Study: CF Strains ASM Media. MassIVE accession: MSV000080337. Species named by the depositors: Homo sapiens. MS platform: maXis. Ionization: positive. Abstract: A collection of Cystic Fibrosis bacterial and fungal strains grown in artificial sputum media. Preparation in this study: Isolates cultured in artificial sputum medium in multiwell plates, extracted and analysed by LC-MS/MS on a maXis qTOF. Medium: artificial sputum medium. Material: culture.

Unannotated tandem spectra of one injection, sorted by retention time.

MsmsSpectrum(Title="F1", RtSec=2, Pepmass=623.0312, m_z=np.array([289.937, 316.948, 331.949, 352.944, 411.983, 415.977, 455.979, 475.991, 477.989, 540.008, 541.002, 558.016, 559.022, 623.028]), rel=np.array([15, 13, 15, 16, 16, 35, 20, 15, 51, 80, 16, 39, 16, 100]))

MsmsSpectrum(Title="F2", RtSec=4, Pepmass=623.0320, m_z=np.array([226.981, 269.938, 289.947, 331.954, 381.742, 393.971, 415.975, 459.008, 475.996, 477.985, 540.007, 558.012, 602.022, 623.034]), rel=np.array([10, 10, 13, 20, 11, 28, 16, 12, 22, 29, 65, 26, 11, 100]))

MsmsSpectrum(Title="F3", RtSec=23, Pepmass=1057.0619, m_z=np.array([86.094, 116.131, 119.035, 121.064, 136.063, 136.130, 137.064, 138.064, 138.089, 190.011, 191.020, 921.535, 922.009, 923.021]), rel=np.array([4, 4, 5, 5, 100, 3, 9, 4, 7, 5, 4, 3, 37, 13]))

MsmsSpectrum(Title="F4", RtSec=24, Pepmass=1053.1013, m_z=np.array([132.101, 136.060, 190.011, 226.149, 548.918, 920.896, 921.698, 922.008, 923.006, 924.023, 925.007]), rel=np.array([3, 19, 5, 4, 4, 4, 4, 100, 15, 3, 3]))

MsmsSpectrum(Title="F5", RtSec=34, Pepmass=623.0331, m_z=np.array([309.944, 331.950, 349.967, 353.957, 393.969, 413.979, 415.971, 434.059, 455.986, 477.993, 540.006, 541.014, 558.013, 623.030]), rel=np.array([12, 13, 12, 12, 30, 18, 18, 12, 19, 41, 72, 15, 39, 100]))

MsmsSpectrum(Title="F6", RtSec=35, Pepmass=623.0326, m_z=np.array([125.990, 245.936, 291.937, 331.950, 393.970, 413.970, 415.976, 455.989, 475.996, 477.990, 540.005, 541.012, 558.018, 623.032]), rel=np.array([19, 13, 17, 17, 20, 16, 22, 28, 14, 34, 95, 33, 74, 100]))

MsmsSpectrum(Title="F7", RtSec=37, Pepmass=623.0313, m_z=np.array([125.989, 208.972, 290.928, 351.959, 371.970, 393.963, 415.971, 455.989, 456.981, 475.996, 477.988, 540.005, 558.013, 623.028]), rel=np.array([14, 14, 34, 15, 14, 25, 25, 34, 15, 29, 44, 100, 17, 75]))

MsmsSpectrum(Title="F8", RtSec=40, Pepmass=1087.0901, m_z=np.array([120.079, 166.086, 188.070, 204.036, 922.009, 923.006, 923.129, 924.012]), rel=np.array([6, 18, 4, 6, 100, 30, 5, 5]))

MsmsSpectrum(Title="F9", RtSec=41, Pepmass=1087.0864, m_z=np.array([120.080, 166.086, 167.086, 188.067, 204.037, 870.528, 917.677, 922.010, 922.116, 922.839, 923.019, 924.022]), rel=np.array([13, 28, 4, 7, 3, 5, 4, 100, 4, 4, 24, 4]))

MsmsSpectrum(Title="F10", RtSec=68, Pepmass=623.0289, m_z=np.array([245.938, 270.001, 289.937, 393.970, 413.979, 415.966, 455.992, 457.979, 475.989, 477.995, 514.756, 540.005, 558.016, 623.028]), rel=np.array([10, 11, 13, 24, 20, 16, 26, 10, 15, 11, 9, 100, 27, 67]))

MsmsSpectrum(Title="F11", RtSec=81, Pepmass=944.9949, m_z=np.array([227.082, 254.062, 286.035, 512.732, 534.777, 534.809, 611.820, 637.153, 640.841, 756.084, 780.087, 854.735, 943.276, 944.983]), rel=np.array([80, 94, 48, 74, 52, 63, 74, 62, 51, 60, 49, 62, 66, 100]))

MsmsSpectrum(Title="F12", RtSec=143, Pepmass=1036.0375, m_z=np.array([115.037, 127.040, 128.857, 175.041, 413.255, 526.503, 774.740, 835.665, 890.424, 901.228, 943.993, 944.082, 944.997, 945.257]), rel=np.array([34, 11, 9, 10, 11, 9, 11, 10, 14, 9, 100, 10, 49, 9]))

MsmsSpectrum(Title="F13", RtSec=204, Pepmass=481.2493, m_z=np.array([97.030, 98.092, 124.110, 136.081, 139.040, 186.161, 231.141, 233.058, 252.119, 259.151, 278.133, 280.042, 280.086, 387.312]), rel=np.array([15, 14, 13, 14, 14, 14, 14, 16, 100, 15, 14, 18, 14, 14]))

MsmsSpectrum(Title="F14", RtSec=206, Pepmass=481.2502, m_z=np.array([67.939, 120.078, 129.103, 139.036, 141.103, 184.950, 189.077, 246.996, 252.120, 253.126, 274.037, 301.174, 377.709, 459.208]), rel=np.array([13, 13, 13, 19, 12, 11, 14, 12, 100, 11, 12, 15, 12, 12]))

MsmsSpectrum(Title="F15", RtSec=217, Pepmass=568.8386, m_z=np.array([84.080, 86.095, 116.075, 134.073, 143.122, 182.061, 228.171, 230.055, 230.113, 232.134, 339.209, 346.125, 469.242, 480.110]), rel=np.array([8, 9, 8, 10, 8, 8, 10, 9, 100, 9, 10, 8, 13, 12]))

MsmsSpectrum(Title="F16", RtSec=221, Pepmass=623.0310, m_z=np.array([291.945, 333.948, 391.974, 393.966, 395.959, 414.992, 416.961, 455.987, 457.327, 475.993, 477.989, 540.006, 558.018, 623.031]), rel=np.array([20, 22, 17, 26, 24, 18, 27, 38, 16, 24, 50, 100, 46, 91]))

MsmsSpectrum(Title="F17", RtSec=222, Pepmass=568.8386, m_z=np.array([102.053, 169.135, 213.087, 226.121, 228.168, 230.113, 231.115, 284.166, 328.222, 329.186, 340.194, 342.205, 394.074, 468.254]), rel=np.array([8, 11, 21, 9, 11, 100, 22, 8, 11, 8, 7, 9, 7, 8]))

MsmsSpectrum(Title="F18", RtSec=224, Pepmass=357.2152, m_z=np.array([141.069, 169.064, 182.066, 202.105, 205.072, 228.213, 255.082, 261.023, 262.027, 263.025, 273.091, 274.100, 275.103, 355.063]), rel=np.array([26, 13, 12, 20, 13, 12, 12, 100, 47, 16, 25, 17, 17, 51]))

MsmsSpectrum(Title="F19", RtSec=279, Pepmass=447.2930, m_z=np.array([98.059, 123.083, 129.100, 131.877, 142.118, 144.041, 150.133, 156.078, 216.123, 234.883, 238.080, 242.154, 298.854, 447.295]), rel=np.array([13, 13, 12, 11, 10, 12, 10, 10, 12, 11, 12, 11, 12, 100]))

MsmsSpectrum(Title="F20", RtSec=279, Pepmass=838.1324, m_z=np.array([124.044, 171.847, 198.135, 245.113, 246.112, 436.249, 472.291, 583.328, 584.330, 630.658, 635.364, 653.362, 827.431, 828.435]), rel=np.array([13, 13, 13, 100, 21, 14, 13, 24, 20, 13, 17, 32, 23, 17]))

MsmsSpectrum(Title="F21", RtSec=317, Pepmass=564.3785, m_z=np.array([156.046, 202.872, 207.064, 227.868, 254.243, 279.158, 299.170, 315.943, 367.171, 379.190, 392.906, 397.879, 433.148, 564.379]), rel=np.array([49, 44, 37, 40, 50, 42, 40, 37, 39, 41, 47, 42, 39, 100]))

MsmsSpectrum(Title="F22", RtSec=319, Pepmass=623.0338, m_z=np.array([125.992, 178.989, 245.941, 250.904, 393.968, 413.978, 415.971, 455.988, 475.987, 477.990, 540.006, 558.020, 559.026, 623.027]), rel=np.array([15, 16, 19, 15, 28, 22, 20, 22, 22, 49, 90, 29, 26, 100]))

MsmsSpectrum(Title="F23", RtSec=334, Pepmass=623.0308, m_z=np.array([108.001, 125.992, 294.942, 299.128, 365.056, 393.972, 455.988, 477.990, 478.999, 540.008, 558.017, 602.038, 621.414, 623.036]), rel=np.array([16, 20, 17, 20, 17, 35, 16, 23, 20, 100, 54, 16, 82, 61]))

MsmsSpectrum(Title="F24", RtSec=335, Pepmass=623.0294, m_z=np.array([125.990, 184.067, 336.949, 413.972, 415.971, 455.979, 475.995, 477.998, 478.990, 540.004, 541.008, 558.027, 621.417, 623.028]), rel=np.array([14, 15, 13, 23, 18, 25, 25, 33, 20, 59, 13, 21, 100, 49]))

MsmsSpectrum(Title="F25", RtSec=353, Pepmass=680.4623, m_z=np.array([113.003, 164.934, 256.865, 259.170, 285.982, 308.187, 339.954, 362.815, 372.090, 437.171, 556.104, 574.074, 622.022, 680.467]), rel=np.array([39, 29, 35, 30, 31, 33, 30, 39, 30, 32, 30, 31, 36, 100]))

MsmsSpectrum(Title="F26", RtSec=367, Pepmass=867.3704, m_z=np.array([123.114, 168.977, 176.876, 280.948, 437.192, 438.202, 447.295, 453.167, 453.251, 454.169, 455.169, 469.841, 605.536, 606.554]), rel=np.array([4, 6, 4, 5, 12, 7, 5, 100, 4, 30, 16, 4, 4, 5]))

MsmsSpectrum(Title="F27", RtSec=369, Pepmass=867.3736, m_z=np.array([169.979, 221.092, 337.883, 416.210, 437.195, 448.810, 453.168, 454.168, 454.227, 455.166, 456.173, 457.161, 612.981, 688.954]), rel=np.array([9, 10, 9, 11, 12, 9, 100, 39, 9, 39, 13, 8, 10, 9]))

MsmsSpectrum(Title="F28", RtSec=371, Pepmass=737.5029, m_z=np.array([117.060, 119.087, 184.077, 236.812, 255.153, 312.940, 324.132, 371.013, 411.765, 434.104, 437.200, 438.201, 497.139, 737.500]), rel=np.array([10, 12, 11, 10, 10, 9, 9, 12, 10, 9, 19, 16, 10, 100]))

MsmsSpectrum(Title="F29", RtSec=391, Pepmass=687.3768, m_z=np.array([317.143, 323.156, 335.152, 337.160, 353.165, 354.171, 391.204, 409.189, 410.093, 410.190, 411.185, 413.269, 497.189, 549.488]), rel=np.array([10, 7, 14, 6, 18, 8, 6, 100, 9, 33, 12, 15, 7, 7]))

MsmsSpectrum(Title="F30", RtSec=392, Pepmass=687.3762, m_z=np.array([127.111, 137.131, 184.082, 317.142, 319.137, 340.251, 353.163, 371.185, 407.232, 409.190, 410.195, 413.263, 549.487, 595.327]), rel=np.array([9, 8, 8, 15, 10, 9, 23, 16, 8, 100, 17, 16, 13, 9]))

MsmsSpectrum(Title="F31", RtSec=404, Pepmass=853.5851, m_z=np.array([117.097, 233.184, 250.954, 291.230, 349.257, 429.310, 518.326, 696.730, 749.056, 782.570, 807.993, 808.058, 815.986, 853.584]), rel=np.array([12, 15, 11, 11, 18, 11, 25, 12, 11, 11, 24, 12, 11, 100]))

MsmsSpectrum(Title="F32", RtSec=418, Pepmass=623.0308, m_z=np.array([97.067, 122.068, 283.022, 335.239, 393.975, 413.982, 455.985, 475.998, 476.995, 477.985, 518.786, 540.008, 558.030, 623.030]), rel=np.array([17, 20, 21, 18, 25, 20, 23, 39, 20, 61, 19, 100, 21, 56]))

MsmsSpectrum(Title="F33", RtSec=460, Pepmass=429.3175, m_z=np.array([107.088, 173.142, 184.991, 193.056, 200.121, 242.279, 309.281, 311.290, 328.086, 339.218, 355.196, 358.230, 371.178, 429.318]), rel=np.array([11, 15, 12, 11, 13, 10, 18, 12, 16, 19, 14, 14, 11, 100]))

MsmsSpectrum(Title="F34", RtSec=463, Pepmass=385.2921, m_z=np.array([104.969, 105.069, 119.087, 121.064, 131.971, 135.116, 178.126, 230.190, 237.121, 251.048, 308.682, 315.798, 324.326, 385.291]), rel=np.array([6, 6, 6, 6, 7, 6, 6, 6, 6, 6, 6, 6, 11, 100]))

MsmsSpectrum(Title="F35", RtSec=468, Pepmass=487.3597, m_z=np.array([69.928, 172.985, 193.080, 221.120, 224.049, 228.126, 239.090, 343.225, 356.216, 357.008, 373.210, 375.969, 376.180, 487.359]), rel=np.array([9, 9, 7, 11, 8, 10, 7, 9, 8, 8, 9, 7, 8, 100]))

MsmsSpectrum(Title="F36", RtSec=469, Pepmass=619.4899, m_z=np.array([45.037, 179.133, 184.075, 227.880, 319.229, 321.236, 322.241, 336.284, 393.978, 416.957, 475.999, 477.985, 540.003, 558.012]), rel=np.array([19, 19, 36, 19, 19, 100, 28, 19, 25, 18, 30, 32, 34, 34]))

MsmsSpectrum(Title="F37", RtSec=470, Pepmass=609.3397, m_z=np.array([95.086, 177.122, 194.165, 217.097, 309.172, 339.251, 343.225, 352.870, 439.289, 468.386, 495.205, 517.258, 521.012, 609.337]), rel=np.array([13, 7, 9, 8, 8, 9, 8, 9, 10, 7, 8, 7, 8, 100]))

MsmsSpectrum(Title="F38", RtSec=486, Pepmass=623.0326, m_z=np.array([97.096, 145.100, 281.985, 289.962, 350.201, 393.976, 415.979, 477.988, 540.004, 551.169, 558.014, 574.341, 621.502, 623.032]), rel=np.array([37, 36, 43, 36, 38, 55, 36, 70, 100, 40, 55, 36, 36, 97]))

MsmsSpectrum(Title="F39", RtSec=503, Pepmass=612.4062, m_z=np.array([87.043, 117.089, 173.085, 175.132, 309.102, 317.213, 343.187, 362.195, 389.251, 447.293, 480.294, 609.324, 610.350, 612.403]), rel=np.array([30, 14, 13, 18, 11, 16, 17, 11, 17, 13, 13, 13, 12, 100]))

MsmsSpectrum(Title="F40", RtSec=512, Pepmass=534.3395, m_z=np.array([166.090, 177.128, 184.100, 205.112, 264.265, 279.176, 360.226, 366.163, 376.158, 422.214, 423.218, 478.283, 531.317, 534.338]), rel=np.array([4, 4, 5, 4, 5, 9, 4, 4, 4, 29, 7, 6, 4, 100]))

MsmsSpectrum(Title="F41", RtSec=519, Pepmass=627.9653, m_z=np.array([108.084, 117.091, 137.106, 158.129, 175.132, 186.123, 233.174, 244.174, 291.210, 331.206, 389.250, 447.292, 448.301, 505.347]), rel=np.array([16, 30, 16, 15, 19, 20, 100, 15, 15, 18, 17, 20, 20, 16]))

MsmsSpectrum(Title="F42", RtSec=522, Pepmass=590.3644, m_z=np.array([184.070, 216.100, 218.152, 223.096, 234.151, 262.142, 263.139, 280.153, 281.150, 358.200, 418.219, 478.238, 530.345, 590.365]), rel=np.array([17, 21, 17, 36, 69, 20, 18, 59, 19, 23, 18, 41, 69, 100]))

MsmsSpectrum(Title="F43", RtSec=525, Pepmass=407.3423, m_z=np.array([90.947, 93.069, 104.114, 125.002, 153.105, 166.062, 182.087, 184.073, 194.187, 219.868, 264.266, 295.151, 347.146, 407.344]), rel=np.array([17, 15, 17, 15, 13, 13, 16, 42, 15, 15, 19, 16, 14, 100]))

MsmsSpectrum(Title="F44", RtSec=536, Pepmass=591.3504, m_z=np.array([121.104, 189.139, 216.146, 227.181, 235.139, 280.162, 355.222, 376.131, 419.204, 468.300, 530.341, 588.394, 589.450, 591.355]), rel=np.array([17, 24, 17, 18, 26, 19, 18, 20, 26, 20, 29, 17, 26, 100]))

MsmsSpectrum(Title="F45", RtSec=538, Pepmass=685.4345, m_z=np.array([109.101, 123.118, 164.006, 184.073, 198.992, 318.168, 334.173, 335.246, 360.166, 547.476, 550.503, 553.335, 683.326, 685.432]), rel=np.array([7, 6, 7, 15, 6, 6, 6, 6, 7, 12, 9, 6, 7, 100]))

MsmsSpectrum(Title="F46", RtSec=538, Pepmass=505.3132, m_z=np.array([48.923, 99.081, 107.053, 176.073, 205.226, 237.113, 258.144, 264.128, 271.175, 277.184, 289.962, 428.334, 503.275, 505.313]), rel=np.array([17, 16, 21, 19, 15, 78, 15, 15, 15, 19, 15, 16, 21, 100]))

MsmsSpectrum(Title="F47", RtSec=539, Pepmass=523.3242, m_z=np.array([83.036, 171.074, 192.135, 204.100, 211.062, 233.119, 243.134, 264.125, 375.183, 411.195, 449.298, 520.336, 521.335, 523.322]), rel=np.array([13, 16, 17, 13, 13, 15, 19, 22, 16, 14, 13, 13, 19, 100]))

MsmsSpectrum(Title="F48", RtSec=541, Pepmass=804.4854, m_z=np.array([109.103, 111.116, 184.073, 185.072, 263.239, 365.147, 375.190, 553.501, 661.622, 663.456, 744.467, 749.518, 802.476, 804.481]), rel=np.array([5, 4, 100, 7, 4, 7, 4, 4, 5, 4, 5, 4, 7, 18]))

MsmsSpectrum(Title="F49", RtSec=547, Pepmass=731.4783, m_z=np.array([109.101, 125.012, 184.074, 185.074, 205.123, 219.114, 384.111, 415.229, 471.189, 471.403, 672.468, 686.440, 729.448, 731.487]), rel=np.array([5, 6, 100, 8, 5, 5, 6, 5, 5, 5, 5, 8, 5, 9]))

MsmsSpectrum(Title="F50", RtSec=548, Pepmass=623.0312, m_z=np.array([84.077, 86.099, 184.071, 221.134, 239.097, 280.153, 312.179, 320.148, 409.171, 421.252, 452.298, 620.397, 621.365, 623.029]), rel=np.array([21, 24, 22, 25, 24, 22, 22, 26, 22, 28, 51, 29, 80, 100]))

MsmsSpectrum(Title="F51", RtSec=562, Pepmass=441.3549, m_z=np.array([93.075, 167.037, 167.068, 175.009, 195.066, 204.136, 223.131, 227.094, 254.976, 353.183, 354.222, 365.318, 439.368, 441.356]), rel=np.array([13, 13, 13, 15, 16, 13, 14, 13, 14, 16, 13, 13, 12, 100]))

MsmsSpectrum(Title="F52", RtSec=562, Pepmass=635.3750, m_z=np.array([209.080, 211.105, 227.093, 242.069, 251.088, 269.103, 308.152, 334.171, 572.385, 575.350, 632.409, 632.492, 633.416, 635.377]), rel=np.array([100, 34, 24, 25, 36, 33, 21, 22, 24, 33, 85, 29, 43, 69]))

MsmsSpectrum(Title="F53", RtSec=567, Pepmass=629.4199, m_z=np.array([115.048, 251.094, 262.145, 266.137, 293.171, 308.148, 309.152, 364.208, 378.263, 456.288, 568.427, 569.410, 572.389, 627.536]), rel=np.array([19, 27, 21, 68, 26, 100, 32, 24, 20, 28, 41, 23, 34, 24]))

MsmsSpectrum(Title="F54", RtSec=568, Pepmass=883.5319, m_z=np.array([283.011, 305.980, 415.171, 416.178, 471.246, 528.318, 530.428, 551.370, 583.242, 639.310, 657.387, 712.485, 827.096, 883.529]), rel=np.array([29, 13, 14, 13, 18, 16, 12, 11, 14, 12, 12, 11, 13, 100]))

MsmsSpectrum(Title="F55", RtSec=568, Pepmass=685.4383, m_z=np.array([98.984, 112.120, 125.131, 133.083, 171.118, 184.072, 192.098, 234.180, 277.212, 296.189, 542.343, 547.465, 621.421, 685.433]), rel=np.array([11, 10, 12, 10, 11, 11, 10, 12, 17, 12, 12, 18, 11, 100]))

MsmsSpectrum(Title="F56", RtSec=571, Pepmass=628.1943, m_z=np.array([223.061, 224.063, 275.161, 300.073, 308.151, 326.157, 331.221, 355.070, 356.069, 371.102, 385.161, 445.122, 568.423, 626.441]), rel=np.array([28, 20, 30, 15, 37, 17, 22, 100, 16, 50, 28, 21, 38, 21]))

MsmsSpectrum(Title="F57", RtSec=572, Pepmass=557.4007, m_z=np.array([103.913, 149.059, 151.074, 152.077, 169.084, 177.087, 179.032, 179.066, 193.120, 195.065, 197.080, 221.044, 241.069, 446.250]), rel=np.array([17, 29, 30, 22, 19, 100, 18, 24, 33, 18, 43, 29, 35, 22]))

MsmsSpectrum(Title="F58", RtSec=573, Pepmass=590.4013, m_z=np.array([87.059, 155.103, 177.089, 203.103, 238.106, 267.127, 310.312, 322.157, 456.299, 478.275, 479.278, 585.485, 587.550, 590.401]), rel=np.array([9, 8, 19, 8, 9, 11, 18, 10, 8, 21, 12, 12, 8, 100]))

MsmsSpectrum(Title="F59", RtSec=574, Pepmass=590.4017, m_z=np.array([177.089, 178.086, 193.122, 239.149, 266.966, 279.158, 281.224, 310.312, 311.292, 478.280, 480.287, 587.549, 588.384, 590.401]), rel=np.array([18, 8, 14, 8, 8, 8, 11, 19, 13, 30, 8, 11, 11, 100]))

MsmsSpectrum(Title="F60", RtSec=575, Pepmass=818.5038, m_z=np.array([86.099, 125.024, 184.073, 185.075, 257.119, 264.257, 280.115, 501.105, 565.368, 575.498, 616.587, 758.481, 816.493, 818.503]), rel=np.array([5, 4, 100, 8, 4, 4, 4, 4, 4, 5, 6, 9, 6, 29]))

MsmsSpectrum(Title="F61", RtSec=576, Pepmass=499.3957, m_z=np.array([87.044, 109.101, 110.106, 112.084, 198.126, 235.169, 269.003, 293.217, 317.146, 396.231, 411.261, 467.375, 497.379, 499.396]), rel=np.array([20, 13, 10, 8, 8, 10, 8, 8, 11, 11, 8, 8, 9, 100]))

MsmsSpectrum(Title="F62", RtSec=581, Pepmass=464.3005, m_z=np.array([79.056, 141.959, 190.088, 222.038, 223.046, 231.129, 251.121, 278.100, 279.102, 334.160, 335.168, 377.298, 405.292, 423.294]), rel=np.array([8, 8, 24, 100, 16, 8, 12, 47, 8, 23, 8, 9, 12, 8]))

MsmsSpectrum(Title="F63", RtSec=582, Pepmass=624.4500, m_z=np.array([183.067, 216.139, 234.146, 235.147, 244.133, 264.264, 280.155, 284.149, 298.163, 396.268, 455.991, 477.986, 540.001, 622.030]), rel=np.array([9, 11, 18, 13, 15, 9, 26, 10, 21, 11, 10, 22, 12, 100]))

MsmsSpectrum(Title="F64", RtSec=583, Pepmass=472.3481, m_z=np.array([83.057, 97.065, 125.059, 135.045, 153.054, 154.125, 155.071, 169.084, 171.066, 172.943, 176.831, 296.299, 360.216, 361.217]), rel=np.array([17, 30, 100, 44, 75, 27, 24, 28, 83, 19, 16, 17, 53, 16]))

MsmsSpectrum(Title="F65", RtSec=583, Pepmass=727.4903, m_z=np.array([184.074, 306.171, 324.184, 325.180, 361.213, 366.191, 367.186, 368.197, 388.246, 555.352, 560.397, 589.521, 685.430, 727.482]), rel=np.array([40, 67, 55, 31, 80, 32, 32, 33, 46, 53, 51, 47, 54, 100]))

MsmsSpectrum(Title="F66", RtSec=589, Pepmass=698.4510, m_z=np.array([87.045, 145.083, 184.072, 200.122, 203.126, 229.137, 258.166, 261.168, 287.189, 309.167, 319.135, 325.333, 695.979, 698.448]), rel=np.array([29, 32, 18, 60, 43, 28, 29, 38, 17, 27, 16, 16, 30, 100]))

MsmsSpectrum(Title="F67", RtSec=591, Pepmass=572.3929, m_z=np.array([202.123, 248.127, 249.130, 251.132, 266.140, 288.124, 400.248, 401.242, 460.262, 512.368, 513.371, 569.435, 570.429, 572.391]), rel=np.array([47, 73, 22, 22, 49, 21, 34, 32, 67, 29, 21, 22, 20, 100]))

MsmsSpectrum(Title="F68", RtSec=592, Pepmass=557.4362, m_z=np.array([166.097, 167.068, 195.099, 205.169, 206.115, 209.120, 236.129, 254.142, 331.163, 498.348, 499.356, 555.409, 555.436, 557.439]), rel=np.array([13, 22, 12, 17, 14, 18, 41, 16, 14, 28, 13, 13, 18, 100]))

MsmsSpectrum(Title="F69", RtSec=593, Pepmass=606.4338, m_z=np.array([189.126, 217.123, 234.145, 235.134, 258.149, 276.160, 277.162, 322.164, 336.182, 337.181, 364.173, 382.189, 434.288, 606.436]), rel=np.array([27, 62, 25, 40, 100, 99, 33, 94, 46, 30, 35, 22, 57, 47]))

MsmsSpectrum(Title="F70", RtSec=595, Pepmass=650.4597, m_z=np.array([252.267, 264.268, 265.271, 268.297, 282.279, 306.134, 312.325, 313.330, 338.337, 426.211, 538.337, 587.403, 647.413, 650.461]), rel=np.array([24, 100, 39, 26, 34, 20, 19, 22, 19, 35, 47, 20, 24, 53]))

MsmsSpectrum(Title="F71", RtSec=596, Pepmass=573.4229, m_z=np.array([135.081, 202.116, 221.043, 223.060, 241.067, 247.104, 248.101, 305.265, 460.267, 461.296, 462.298, 512.371, 527.347, 573.424]), rel=np.array([11, 12, 19, 14, 38, 40, 13, 14, 16, 25, 17, 12, 14, 100]))

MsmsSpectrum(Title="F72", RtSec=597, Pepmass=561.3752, m_z=np.array([86.097, 152.071, 237.112, 246.106, 281.952, 282.281, 309.325, 327.344, 387.280, 449.253, 500.361, 559.382, 559.514, 561.373]), rel=np.array([14, 13, 28, 12, 12, 21, 14, 14, 12, 12, 21, 29, 20, 100]))

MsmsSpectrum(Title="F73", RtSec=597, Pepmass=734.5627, m_z=np.array([88.929, 121.104, 183.879, 184.073, 185.076, 253.087, 412.214, 562.388, 589.518, 590.531, 592.549, 597.474, 695.460, 734.555]), rel=np.array([4, 4, 4, 100, 9, 4, 4, 4, 5, 4, 4, 5, 6, 11]))

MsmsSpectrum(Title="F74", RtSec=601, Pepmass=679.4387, m_z=np.array([221.079, 223.139, 239.090, 251.137, 311.149, 363.261, 381.274, 423.282, 477.316, 565.300, 567.316, 577.458, 677.419, 679.439]), rel=np.array([12, 9, 24, 8, 11, 9, 15, 15, 21, 15, 11, 26, 32, 100]))

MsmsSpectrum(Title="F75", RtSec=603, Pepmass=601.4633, m_z=np.array([118.967, 129.053, 207.095, 227.145, 302.146, 322.169, 335.148, 371.227, 421.255, 435.308, 459.336, 553.178, 555.434, 601.465]), rel=np.array([12, 12, 14, 14, 13, 17, 13, 12, 25, 16, 12, 13, 12, 100]))

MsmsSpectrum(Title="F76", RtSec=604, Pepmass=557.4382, m_z=np.array([125.096, 195.113, 197.084, 223.086, 264.264, 266.268, 283.175, 289.191, 401.217, 424.770, 462.895, 495.487, 501.426, 557.438]), rel=np.array([3, 3, 3, 3, 6, 3, 3, 3, 3, 3, 3, 3, 3, 100]))

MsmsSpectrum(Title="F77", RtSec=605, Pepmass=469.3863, m_z=np.array([81.067, 96.049, 136.081, 272.142, 282.172, 289.055, 313.193, 313.288, 379.310, 381.252, 427.869, 465.023, 466.538, 469.386]), rel=np.array([4, 5, 4, 4, 4, 4, 4, 3, 4, 5, 4, 3, 4, 100]))

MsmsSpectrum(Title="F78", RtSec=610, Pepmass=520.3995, m_z=np.array([149.094, 181.120, 190.122, 191.106, 208.133, 209.116, 219.101, 232.131, 250.144, 251.148, 278.138, 296.150, 408.274, 520.397]), rel=np.array([12, 11, 15, 16, 12, 14, 9, 10, 100, 13, 36, 23, 21, 30]))

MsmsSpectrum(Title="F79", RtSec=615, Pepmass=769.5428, m_z=np.array([101.074, 120.964, 164.008, 184.074, 332.145, 334.165, 335.168, 350.160, 352.175, 421.247, 627.535, 631.571, 712.472, 769.533]), rel=np.array([25, 28, 24, 54, 26, 52, 23, 20, 53, 39, 24, 20, 26, 100]))

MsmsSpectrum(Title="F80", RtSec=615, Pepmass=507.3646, m_z=np.array([120.095, 165.054, 179.109, 193.044, 250.255, 254.248, 338.310, 357.676, 395.237, 395.314, 396.243, 445.402, 505.353, 507.365]), rel=np.array([18, 13, 16, 16, 15, 23, 14, 17, 48, 27, 23, 13, 23, 100]))

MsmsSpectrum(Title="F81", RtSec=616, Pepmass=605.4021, m_z=np.array([189.053, 207.101, 225.075, 322.162, 421.261, 433.249, 490.313, 493.278, 495.271, 545.377, 547.384, 602.437, 603.437, 605.403]), rel=np.array([12, 11, 24, 42, 11, 18, 22, 18, 11, 14, 14, 61, 25, 100]))

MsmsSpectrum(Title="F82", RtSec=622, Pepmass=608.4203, m_z=np.array([193.050, 221.042, 225.079, 226.077, 282.271, 310.312, 311.306, 355.069, 493.275, 494.276, 495.293, 605.399, 606.410, 608.418]), rel=np.array([29, 47, 37, 22, 30, 39, 27, 31, 30, 23, 56, 88, 75, 100]))

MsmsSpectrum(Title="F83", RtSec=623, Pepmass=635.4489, m_z=np.array([198.132, 199.842, 264.268, 265.279, 390.188, 409.190, 505.305, 521.308, 522.310, 523.320, 524.330, 633.434, 633.526, 635.449]), rel=np.array([8, 9, 28, 9, 8, 11, 8, 27, 16, 15, 22, 65, 11, 100]))

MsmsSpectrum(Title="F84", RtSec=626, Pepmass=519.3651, m_z=np.array([165.166, 239.122, 251.042, 253.178, 295.112, 307.107, 407.240, 408.245, 409.254, 461.352, 516.350, 517.382, 517.759, 519.363]), rel=np.array([11, 7, 8, 12, 12, 10, 38, 10, 8, 10, 13, 11, 9, 100]))

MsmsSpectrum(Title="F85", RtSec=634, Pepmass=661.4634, m_z=np.array([85.100, 235.163, 245.053, 283.318, 396.236, 405.226, 489.352, 507.170, 552.331, 607.415, 623.476, 658.580, 659.386, 661.464]), rel=np.array([14, 15, 13, 15, 25, 22, 27, 15, 18, 13, 12, 15, 13, 100]))

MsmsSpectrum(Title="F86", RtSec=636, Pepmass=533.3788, m_z=np.array([121.097, 125.073, 143.086, 220.171, 264.269, 266.172, 281.293, 282.278, 282.337, 299.305, 378.304, 421.254, 531.383, 533.376]), rel=np.array([6, 5, 5, 16, 5, 11, 15, 100, 5, 18, 16, 5, 11, 7]))

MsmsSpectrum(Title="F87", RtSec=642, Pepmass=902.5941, m_z=np.array([115.080, 147.082, 203.127, 239.089, 285.008, 307.158, 309.130, 319.210, 406.183, 473.347, 888.568, 899.673, 900.578, 902.593]), rel=np.array([21, 22, 29, 24, 17, 18, 18, 20, 34, 18, 19, 18, 43, 100]))

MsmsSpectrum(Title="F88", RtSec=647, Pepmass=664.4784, m_z=np.array([239.238, 260.130, 264.265, 278.141, 280.155, 296.247, 324.151, 336.164, 440.233, 523.480, 552.349, 553.357, 662.494, 664.478]), rel=np.array([11, 20, 13, 14, 18, 11, 12, 12, 16, 12, 22, 21, 33, 100]))

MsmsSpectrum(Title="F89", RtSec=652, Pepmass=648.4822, m_z=np.array([177.086, 190.123, 245.117, 264.268, 282.276, 286.145, 304.154, 305.162, 322.163, 360.220, 378.225, 406.223, 462.281, 646.630]), rel=np.array([21, 52, 28, 100, 29, 49, 22, 21, 17, 18, 65, 46, 28, 17]))

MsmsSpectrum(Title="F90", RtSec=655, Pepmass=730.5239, m_z=np.array([88.050, 184.077, 237.073, 255.088, 279.081, 376.169, 443.274, 589.518, 590.515, 618.392, 619.420, 727.484, 728.510, 730.523]), rel=np.array([5, 11, 7, 7, 12, 8, 9, 10, 7, 12, 6, 6, 25, 100]))

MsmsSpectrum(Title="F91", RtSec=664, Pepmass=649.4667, m_z=np.array([190.121, 211.059, 264.268, 265.268, 282.285, 286.143, 322.170, 378.231, 477.320, 490.353, 535.324, 537.337, 647.448, 649.464]), rel=np.array([12, 18, 60, 21, 16, 28, 15, 16, 11, 13, 24, 44, 73, 100]))
